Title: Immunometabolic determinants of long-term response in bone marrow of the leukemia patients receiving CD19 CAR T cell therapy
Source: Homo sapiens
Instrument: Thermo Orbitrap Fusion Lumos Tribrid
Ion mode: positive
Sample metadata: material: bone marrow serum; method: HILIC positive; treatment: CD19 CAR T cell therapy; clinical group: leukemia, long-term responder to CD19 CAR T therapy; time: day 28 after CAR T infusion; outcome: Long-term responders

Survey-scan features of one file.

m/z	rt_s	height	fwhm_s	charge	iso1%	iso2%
158.9640	136	1.6e5	12	-	-	-
98.0600	137	1.7e5	17	-	-	-
339.3450	137	1.6e5	21	-	-	-
102.1277	138	1.7e6	6	-	-	-
250.1439	138	1.7e5	68	-	-	-
86.0600	138	8.1e5	17	-	-	-
258.2064	138	3.6e5	72	-	-	-
282.2792	138	3.0e5	31	-	-	-
242.2116	138	2.2e5	59	-	-	-
148.0757	138	1.8e5	16	-	-	-
367.2377	138	1.6e5	32	-	-	-
124.0869	139	1.9e6	6	-	-	-
97.0760	139	9.4e5	6	-	-	-
217.1048	139	4.5e5	32	-	-	-
160.9648	139	2.9e5	17	-	-	-
228.1960	139	1.5e6	95	-	-	-
199.1077	139	5.9e5	13	-	-	-
261.1310	139	2.1e5	23	-	-	-
248.0095	139	2.0e5	16	-	-	-
290.0315	140	1.2e6	13	-	-	-
338.3418	140	6.4e5	24	-	-	-
116.0706	141	1.6e6	13	-	-	-
150.0583	141	4.3e5	14	-	-	-
156.1383	141	2.9e5	138	-	-	-
178.2903	142	4.8e5	6	-	-	-
102.0549	142	2.7e5	18	-	-	-
162.0549	142	1.9e5	27	-	-	-
83.0603	142	1.9e6	2	-	-	-
137.0790	142	1.8e5	9	-	-	-
229.9989	143	3.7e5	14	-	-	-
121.0720	144	2.4e5	9	-	-	-
165.9829	145	1.8e5	55	-	-	-
496.2971	145	2.0e5	18	-	-	-
124.0869	146	1.6e6	5	-	-	-
102.1277	146	1.5e6	6	-	-	-
246.1523	146	3.1e5	13	-	-	-
300.2171	146	1.9e5	9	-	-	-
291.0324	146	1.8e5	9	-	-	-
253.1046	147	9.2e5	42	-	-	-
97.0760	147	8.5e5	9	-	-	-
271.0255	147	6.9e5	14	-	-	-
350.1577	147	3.9e5	51	-	-	-
214.1437	147	1.9e5	27	-	-	-
302.1501	148	4.0e5	24	-	-	-
229.1993	149	2.2e5	33	-	-	-
148.0393	150	6.0e5	102	-	-	-
209.1536	150	5.4e5	96	-	-	-
208.1696	150	4.3e5	65	-	-	-
396.3471	150	1.7e5	74	-	-	-
290.2691	150	1.7e5	45	-	-	-
125.0709	151	1.4e6	6	-	-	-
147.0553	151	1.2e6	56	-	-	-
114.0913	151	9.4e5	15	-	-	-
174.0744	151	2.2e5	29	-	-	-
301.0896	151	2.1e5	84	-	-	-
142.1227	151	2.0e5	16	-	-	-
272.1501	151	1.9e5	82	-	-	-
262.1439	151	6.6e5	18	1	24	-
264.1761	151	4.3e5	20	1	21	-
664.4573	151	2.4e5	27	-	-	-
161.0921	151	2.2e5	20	-	-	-
113.0345	151	2.1e5	10	-	-	-
178.2883	152	6.7e5	4	-	-	-
170.1175	152	2.7e5	64	-	-	-
234.0875	152	2.1e5	25	-	-	-
285.1234	152	2.0e5	21	-	-	-
152.0474	153	1.9e5	13	-	-	-
114.0913	153	1.0e6	4	-	-	-
280.1366	153	5.9e5	20	-	-	-
167.0563	154	5.0e5	22	-	-	-
178.1227	154	1.6e5	29	-	-	-
208.9987	154	1.8e5	11	-	-	-
125.0709	155	1.4e6	4	-	-	-
241.0933	155	3.0e5	11	-	-	-
267.0837	155	2.3e5	66	-	-	-
173.0710	156	1.6e6	76	-	-	-
107.0491	156	8.4e5	3	-	-	-
396.1989	156	2.0e5	20	-	-	-
102.1277	156	1.8e6	13	-	-	-
114.0913	158	1.0e6	3	-	-	-
185.0921	158	1.6e5	12	-	-	-
107.0491	158	1.0e6	3	-	-	-
121.0396	158	4.0e5	9	-	-	-
230.1401	159	3.7e5	86	-	-	-
222.1490	159	1.6e5	67	-	-	-
280.0486	159	1.6e5	15	-	-	-
139.0502	160	3.9e5	12	-	-	-
137.0709	160	3.8e5	19	-	-	-
438.3789	160	2.6e5	35	-	-	-
175.0502	160	1.7e5	17	-	-	-
167.0928	160	1.6e5	15	-	-	-
125.0709	160	1.4e6	9	-	-	-
680.4798	160	1.6e5	25	-	-	-
104.1069	161	7.4e5	6	-	-	-
104.9923	161	4.4e5	4	-	-	-
268.9986	161	3.1e5	5	-	-	-
186.9953	161	2.9e5	8	-	-	-
158.9640	161	1.9e5	10	-	-	-
322.9703	161	1.8e5	6	-	-	-
485.2576	161	1.8e5	23	-	-	-
261.1309	161	1.8e5	6	-	-	-
413.2170	161	1.6e5	27	-	-	-
792.5894	163	9.1e5	20	1	52	-
145.0760	163	5.8e5	9	-	-	-
780.5903	163	2.2e5	11	-	-	-
178.2886	163	6.5e5	4	-	-	-
790.5740	163	3.4e5	12	1	54	-
122.0712	163	3.2e5	21	-	-	-
207.1239	163	2.1e5	23	-	-	-
245.0955	164	2.4e5	16	-	-	-
192.1594	165	4.1e5	10	-	-	-
114.0913	166	1.1e6	5	1	8	-
125.0709	167	1.3e6	9	-	-	-
352.3061	167	2.5e5	49	-	-	-
280.2636	167	2.5e5	3	-	-	-
228.2324	167	3.5e5	27	-	-	-
795.6087	168	1.3e6	17	1	58	27
114.0913	168	8.0e5	4	-	-	-
429.1824	169	1.7e5	6	-	-	-
178.2873	171	9.3e5	4	-	-	-
104.9922	171	4.6e5	5	-	-	-
158.9640	171	1.8e5	4	-	-	-
122.0712	172	3.3e5	5	-	-	-
99.0552	172	2.5e5	12	-	-	-
102.1277	173	2.0e6	17	-	-	-
107.0491	174	1.3e6	14	-	-	-
796.5837	174	5.0e5	14	-	-	-
187.1805	174	1.9e5	9	-	-	-
90.0665	175	1.7e5	19	-	-	-
83.0603	176	1.9e6	9	-	-	-
797.5874	177	2.9e5	10	-	-	-
89.6186	177	2.2e5	12	-	-	-
163.0424	177	2.1e5	13	-	-	-
424.3619	177	1.7e5	42	-	-	-
200.9966	178	1.6e5	17	-	-	-
107.0491	179	1.3e6	9	-	-	-
86.9519	179	8.1e5	14	-	-	-
752.5577	179	2.0e5	6	-	-	-
178.2903	180	1.0e6	8	-	-	-
178.2878	180	1.3e6	2	-	-	-
126.1364	180	6.8e5	83	-	-	-
124.9998	181	2.7e5	24	-	-	-
272.1857	181	2.5e5	8	-	-	-
798.5963	181	2.0e5	13	-	-	-
780.5533	182	1.8e6	17	-	-	-
86.9537	182	3.8e5	14	-	-	-
87.0634	182	3.6e5	14	-	-	-
742.5745	182	9.0e5	16	-	-	-
125.0709	183	1.3e6	11	-	-	-
178.0710	183	1.9e5	21	-	-	-
124.0868	183	1.4e6	3	-	-	-
771.6074	183	2.2e5	22	-	-	-
87.0651	183	1.7e5	17	-	-	-
743.5779	184	4.5e5	17	-	-	-
750.5423	184	2.9e5	12	-	-	-
83.0603	184	1.9e6	4	-	-	-
178.2871	185	1.1e6	6	-	-	-
781.5567	185	9.6e5	15	-	-	-
102.0913	185	3.8e5	40	-	-	-
768.5528	185	2.8e5	7	-	-	-
276.1958	185	1.9e5	12	-	-	-
84.5095	185	1.6e5	6	-	-	-
114.0913	186	9.5e5	11	-	-	-
264.1429	186	2.5e5	7	-	-	-
448.3422	187	2.7e5	8	-	-	-
461.2072	187	2.0e5	19	-	-	-
142.0611	187	1.7e5	12	-	-	-
87.4015	187	1.6e5	8	-	-	-
789.6157	188	7.5e5	18	1	29	-
242.2844	188	1.8e5	12	-	-	-
87.5115	188	1.7e5	15	-	-	-
725.5304	188	1.6e5	14	-	-	-
87.3999	188	2.5e5	18	-	-	-
107.0855	188	1.9e5	8	-	-	-
87.1775	188	1.8e5	5	-	-	-
550.3875	188	1.6e5	7	-	-	-
87.1762	189	2.2e5	15	-	-	-
124.0869	190	1.7e6	3	-	-	-
772.5844	190	8.6e5	19	1	55	-
199.0012	190	3.3e5	98	-	-	-
746.6046	190	3.1e5	18	-	-	-
744.5895	191	5.1e5	23	-	-	-
774.5971	191	3.9e5	17	-	-	-
398.3265	192	3.5e5	58	-	-	-
329.1133	192	3.2e5	32	-	-	-
114.0913	192	1.0e6	7	-	-	-
251.1853	192	3.0e5	77	-	-	-
153.1386	192	2.2e5	24	-	-	-
770.5674	193	2.6e5	11	-	-	-
84.5093	193	1.9e5	18	-	-	-
754.5378	193	1.9e5	13	-	-	-
95.0603	194	3.6e5	82	-	-	-
92.0369	194	3.1e5	16	-	-	-
109.0760	194	2.3e5	18	-	-	-
124.0757	194	1.9e5	41	-	-	-
775.6033	194	1.8e5	5	-	-	-
83.0603	195	1.9e6	2	-	-	-
745.5933	195	2.8e5	27	-	-	-
747.5720	195	2.1e5	16	-	-	-
84.3984	195	3.1e5	18	-	-	-
84.2853	196	1.6e6	15	-	-	-
84.2869	196	7.9e5	15	-	-	-
84.3967	196	6.3e5	16	-	-	-
107.0491	196	5.4e5	9	-	-	-
98.9841	196	3.7e5	41	-	-	-
322.2951	196	3.1e5	17	-	-	-
424.3617	196	1.9e5	56	-	-	-
84.6209	196	1.9e5	16	-	-	-
199.1804	196	1.6e5	17	-	-	-
756.5536	197	1.8e6	20	1	52	-
124.0869	197	1.7e6	2	-	-	-
724.5274	197	3.7e5	13	-	-	-
300.2899	197	3.2e5	9	-	-	-
178.2892	197	1.8e6	3	-	-	-
485.2575	197	1.8e5	39	-	-	-
81.0447	198	7.3e5	24	-	-	-
196.1261	198	1.7e5	7	-	-	-
125.0709	199	1.4e6	13	-	-	-
108.0808	199	1.6e5	39	-	-	-
124.0869	199	1.7e6	2	-	-	-
427.3612	199	8.0e5	107	-	-	-
235.1191	199	6.0e5	13	-	-	-
425.3457	199	5.2e5	54	-	-	-
282.2792	199	4.8e5	10	-	-	-
279.0933	199	4.6e5	14	-	-	-
416.2645	199	3.7e5	43	-	-	-
401.3456	199	2.7e5	41	-	-	-
264.1757	199	2.6e5	15	-	-	-
178.1227	199	2.0e5	17	-	-	-
290.2691	199	1.9e5	30	-	-	-
461.2070	199	1.8e5	43	-	-	-
178.2873	201	1.3e6	5	-	-	-
81.0699	201	1.7e5	37	-	-	-
111.0552	201	1.2e6	12	-	-	-
744.5535	201	5.7e5	15	1	48	-
746.5686	201	3.6e5	17	-	-	-
305.2688	201	2.6e5	21	-	-	-
276.1957	201	2.3e5	17	-	-	-
146.0601	201	2.2e5	46	-	-	-
422.3268	201	1.9e5	12	-	-	-
149.0709	203	6.8e5	105	-	-	-
116.1069	203	2.1e5	12	-	-	-
468.3890	203	2.0e5	3	-	-	-
295.1373	204	2.3e5	39	-	-	-
191.0703	204	2.6e5	15	-	-	-
227.1836	204	1.8e5	40	-	-	-
84.0808	204	1.7e5	46	-	-	-
144.9822	205	1.3e6	82	-	-	-
174.0743	205	1.6e5	35	-	-	-
81.0447	205	8.1e5	20	-	-	-
491.2834	205	1.9e5	35	-	-	-
157.0760	205	1.7e5	13	-	-	-
111.0552	206	1.5e6	5	-	-	-
125.0709	206	1.4e6	4	-	-	-
194.1175	206	8.5e5	105	-	-	-
730.5380	206	5.8e5	12	1	48	-
734.5677	206	5.7e5	16	1	49	-
768.5528	206	3.3e5	10	-	-	-
106.0862	206	3.1e5	15	-	-	-
280.2635	206	2.4e5	10	-	-	-
363.1802	206	2.1e5	23	-	-	-
286.0979	206	2.0e5	29	-	-	-
298.2740	206	1.9e5	11	-	-	-
403.1361	206	1.8e5	28	-	-	-
429.1828	206	1.6e5	35	-	-	-
424.3424	206	1.6e6	95	-	-	-
732.5535	206	1.4e6	17	1	45	-
114.0913	206	1.2e6	19	-	-	-
146.9803	206	6.5e5	54	-	-	-
253.1046	206	5.9e5	36	-	-	-
123.0997	206	5.6e5	84	-	-	-
380.1679	206	5.3e5	42	-	-	-
222.1126	206	4.8e5	30	-	-	-
207.1240	206	2.7e5	42	-	-	-
246.2064	206	2.5e5	13	-	-	-
267.0837	206	2.0e5	39	-	-	-
379.1745	206	1.7e5	39	-	-	-
137.0458	207	1.4e6	12	-	-	-
214.9875	207	1.8e5	28	-	-	-
229.1993	207	1.7e5	44	-	-	-
96.0444	207	1.6e5	39	-	-	-
178.2874	207	1.1e6	2	-	-	-
248.2221	207	6.6e5	11	1	17	-
283.1038	207	5.4e5	19	-	-	-
292.1183	207	2.5e5	42	-	-	-
192.1747	207	2.0e5	38	-	-	-
186.9949	208	2.0e5	9	-	-	-
125.0709	209	1.5e6	3	-	-	-
232.9982	209	3.1e5	59	-	-	-
242.2117	209	2.1e5	15	-	-	-
537.1914	209	2.0e5	41	-	-	-
301.0895	209	1.9e5	37	-	-	-
109.0648	209	1.8e5	38	-	-	-
97.0760	209	8.5e5	27	1	13	-
171.1492	209	5.8e5	96	-	-	-
277.1546	209	2.0e5	41	-	-	-
221.1368	209	1.6e5	23	-	-	-
162.0761	210	3.2e5	18	-	-	-
764.5216	210	3.0e5	12	1	50	-
112.0393	210	2.4e5	15	-	-	-
158.1539	210	2.2e5	25	-	-	-
173.1325	210	1.8e5	39	-	-	-
310.2014	210	1.8e5	18	-	-	-
506.2747	210	1.7e5	42	-	-	-
214.2530	210	1.6e5	47	-	-	-
158.9640	210	1.6e5	15	-	-	-
350.1576	210	4.0e5	32	-	-	-
156.1131	211	5.4e5	53	-	-	-
133.0760	211	2.4e5	46	-	-	-
130.0651	211	1.6e5	27	-	-	-
86.0600	211	6.4e5	41	-	-	-
740.5222	211	2.8e5	16	1	54	-
330.2640	211	2.0e5	50	-	-	-
238.1439	212	9.6e5	69	-	-	-
663.4536	212	4.8e5	40	1	52	-
268.9984	212	2.6e5	15	-	-	-
200.9967	212	1.7e5	15	-	-	-
333.1732	212	1.7e5	23	-	-	-
199.1805	212	1.6e5	30	-	-	-
196.1261	212	1.6e5	10	-	-	-
148.0604	213	4.6e5	45	-	-	-
180.1020	213	1.8e5	22	-	-	-
296.1317	213	1.8e5	35	-	-	-
97.0760	213	8.1e5	4	-	-	-
354.3367	213	2.0e5	36	-	-	-
127.0501	213	1.8e5	36	-	-	-
680.4803	213	1.6e5	46	-	-	-
178.2893	214	9.1e5	6	-	-	-
490.2799	214	4.8e5	46	-	-	-
211.9930	214	2.6e5	28	-	-	-
210.1602	214	1.6e5	45	-	-	-
162.0549	215	2.0e5	18	-	-	-
108.0556	215	1.1e6	16	-	-	-
294.2065	215	1.8e5	38	-	-	-
706.5376	215	1.6e5	16	-	-	-
151.0614	216	1.6e6	17	1	9	-
229.0038	216	1.1e6	40	-	-	-
97.0760	216	8.9e5	9	-	-	-
125.0903	216	1.8e5	59	-	-	-
197.1284	216	1.6e5	40	-	-	-
191.1431	216	2.2e5	23	-	-	-
264.1728	217	3.0e5	15	-	-	-
214.1801	217	1.7e5	32	-	-	-
377.1664	218	1.3e6	178	-	-	-
108.0556	218	1.1e6	8	-	-	-
264.1761	218	4.0e5	39	-	-	-
274.2741	218	3.1e5	57	-	-	-
210.0091	218	2.4e5	31	-	-	-
111.0804	218	1.7e5	8	-	-	-
222.1490	218	1.7e5	38	-	-	-
177.0911	218	2.4e5	49	-	-	-
150.0994	218	2.2e5	39	-	-	-
675.5430	218	2.2e5	43	-	-	-
299.1619	218	2.0e5	46	-	-	-
142.1227	218	1.8e5	44	-	-	-
250.0253	219	2.4e5	38	-	-	-
569.3429	219	2.1e5	40	-	-	-
135.0440	219	2.0e5	19	-	-	-
283.0787	219	1.9e5	36	-	-	-
287.1101	219	1.9e5	16	-	-	-
178.2883	219	6.7e5	4	-	-	-
482.3602	219	2.6e5	41	-	-	-
527.3798	219	1.8e5	39	-	-	-
280.1366	220	5.9e5	40	-	-	-
113.0458	220	3.3e5	44	-	-	-
74.0059	220	2.0e5	25	-	-	-
130.1590	221	6.2e5	45	-	-	-
234.1490	221	2.1e5	44	-	-	-
220.1333	221	7.7e5	56	-	-	-
228.0198	221	4.2e5	38	-	-	-
271.0143	221	3.1e5	6	-	-	-
178.2907	222	5.6e5	5	-	-	-
264.1463	222	3.8e5	38	-	-	-
139.0502	222	3.6e5	18	-	-	-
338.1577	222	3.0e5	44	-	-	-
114.0912	222	9.5e5	6	-	-	-
508.3759	222	4.2e5	45	-	-	-
264.0538	222	3.5e5	15	-	-	-
184.0639	222	1.8e5	12	-	-	-
115.0695	223	1.1e6	6	-	-	-
253.0207	223	4.7e5	35	-	-	-
268.9984	223	2.1e5	10	-	-	-
496.2972	223	2.7e5	25	-	-	-
214.1437	223	1.7e5	46	-	-	-
296.1706	223	1.7e5	26	-	-	-
178.2864	224	5.0e5	4	-	-	-
168.9825	224	2.1e5	21	-	-	-
125.0709	225	1.4e6	8	-	-	-
123.0916	225	1.7e5	22	-	-	-
81.0447	225	8.1e5	3	-	-	-
86.0600	225	6.9e5	13	-	-	-
264.1429	225	4.1e5	42	-	-	-
120.0807	225	2.7e5	43	-	-	-
397.9628	225	1.8e5	24	-	-	-
264.1807	225	1.7e5	7	-	-	-
108.0556	226	1.2e6	4	-	-	-
97.0396	226	7.7e5	29	-	-	-
97.0760	226	7.6e5	4	-	-	-
270.1028	226	4.6e5	34	-	-	-
578.2545	226	3.7e5	29	-	-	-
